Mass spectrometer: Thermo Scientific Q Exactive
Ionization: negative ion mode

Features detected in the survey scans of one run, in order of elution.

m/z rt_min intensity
214.880 2.42 8.5e4
167.996 2.42 5.6e4
180.926 2.42 5.3e4
156.965 2.42 4.8e4
204.924 2.43 9.1e4
147.066 2.44 3.2e5
131.035 2.44 2.0e5
118.993 2.44 1.8e5
242.042 2.44 1.1e5
133.051 2.44 5.1e4
189.858 2.45 3.3e5
247.892 2.45 1.6e5
159.879 2.45 9.6e4
141.868 2.45 8.8e4
266.089 2.45 8.3e4
255.822 2.45 7.7e4
143.865 2.45 7.0e4
153.922 2.45 6.3e4
179.903 2.45 5.6e4
194.855 2.45 4.8e4
211.036 2.46 9.0e4
177.905 2.46 7.4e4
183.037 2.46 6.2e4
212.887 2.46 5.1e4
174.986 2.46 4.9e4
277.067 2.46 4.7e4
127.897 2.47 3.5e5
218.876 2.47 3.0e5
135.051 2.47 2.3e5
218.877 2.47 1.7e5
220.873 2.47 1.6e5
225.926 2.47 1.5e5
183.041 2.47 6.2e4
168.914 2.47 5.4e4
170.887 2.47 4.9e4
171.831 2.48 1.8e5
118.994 2.48 1.8e5
140.964 2.48 9.6e4
142.051 2.48 5.8e4
92.025 2.48 5.5e4
203.799 2.48 5.1e4
105.955 2.48 4.9e4
171.832 2.49 3.7e5
147.861 2.49 8.9e4
137.892 2.49 8.5e4
250.048 2.49 8.2e4
252.045 2.49 7.3e4
198.907 2.49 7.0e4
107.036 2.49 5.9e4
193.815 2.50 3.2e5
119.076 2.50 1.9e5
172.842 2.50 1.8e5
174.839 2.50 1.8e5
173.829 2.50 1.7e5
196.811 2.50 1.2e5
156.018 2.50 9.7e4
173.885 2.50 8.9e4
130.992 2.50 7.1e4
157.863 2.50 5.6e4
92.011 2.50 5.5e4
193.854 2.51 4.7e5
143.868 2.51 3.8e5
155.866 2.51 3.6e5
99.009 2.51 3.5e5
135.895 2.51 2.9e5
121.944 2.51 2.7e5
145.865 2.51 2.3e5
191.857 2.51 2.3e5
129.019 2.51 1.8e5
136.862 2.51 1.7e5
158.847 2.51 1.7e5
112.988 2.51 1.6e5
97.965 2.51 1.5e5
111.009 2.51 1.4e5
124.988 2.51 1.2e5
152.884 2.51 1.1e5
210.946 2.51 1.0e5
150.887 2.51 9.8e4
138.860 2.51 9.6e4
200.023 2.51 8.3e4
145.014 2.51 6.5e4
175.001 2.51 6.4e4
176.836 2.51 6.3e4
154.869 2.51 6.1e4
156.866 2.51 5.2e4
173.004 2.52 1.8e5
145.864 2.52 1.5e5
186.925 2.52 1.2e5
171.889 2.52 1.1e5
157.976 2.52 7.2e4
431.936 2.52 6.0e4
108.902 2.52 6.0e4
191.020 2.52 5.7e4
170.024 2.52 5.4e4
525.965 2.52 4.8e4
223.029 2.53 1.7e5
128.999 2.53 1.7e5
165.837 2.53 1.6e5
225.026 2.53 1.4e5
130.996 2.53 1.1e5
